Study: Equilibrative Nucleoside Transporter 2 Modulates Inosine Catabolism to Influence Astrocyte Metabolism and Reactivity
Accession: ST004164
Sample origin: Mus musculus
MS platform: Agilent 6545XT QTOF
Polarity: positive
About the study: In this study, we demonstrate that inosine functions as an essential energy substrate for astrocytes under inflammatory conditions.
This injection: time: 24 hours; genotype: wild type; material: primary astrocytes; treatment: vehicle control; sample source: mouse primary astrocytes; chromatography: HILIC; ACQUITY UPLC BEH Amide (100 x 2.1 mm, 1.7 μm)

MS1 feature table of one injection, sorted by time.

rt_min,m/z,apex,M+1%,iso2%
3.25,115.076,4.7e2,-,-
3.25,55.054,4.2e2,-,-
3.25,128.070,4.2e2,-,-
3.25,229.082,3.8e2,-,-
3.25,153.138,3.7e2,-,-
3.25,399.346,3.1e2,-,-
3.26,144.927,1.4e3,-,-
3.26,241.154,1.1e3,-,-
3.26,246.108,9.4e2,-,-
3.26,214.154,9.0e2,-,-
3.26,100.040,6.6e2,-,-
3.26,222.112,5.6e2,-,-
3.26,125.071,4.5e2,-,-
3.26,196.169,3.2e2,-,-
3.27,169.096,5.0e2,-,-
3.27,121.102,3.8e2,-,-
3.28,204.225,1.5e3,-,-
3.28,95.060,5.7e2,-,-
3.28,162.899,4.0e2,-,-
3.29,124.087,1.2e3,-,-
3.30,316.784,1.2e3,-,-
3.31,428.793,1.5e3,-,-
3.31,510.739,1.4e3,-,-
3.31,191.982,1.0e3,-,-
3.31,180.872,9.3e2,-,-
3.31,512.736,6.6e2,-,-
3.32,608.715,1.3e3,-,-
3.32,708.689,1.1e3,-,-
3.32,706.693,1.1e3,-,-
3.32,610.713,8.5e2,-,-
3.32,626.745,7.8e2,-,-
3.32,316.919,7.6e2,-,-
3.32,528.768,7.5e2,-,-
3.32,430.792,5.9e2,-,-
3.33,374.826,1.4e3,-,-
3.33,472.803,1.3e3,-,-
3.33,804.668,1.3e3,51,103
3.33,624.746,9.1e2,-,-
3.33,904.641,8.6e2,-,-
3.33,292.881,8.0e2,-,-
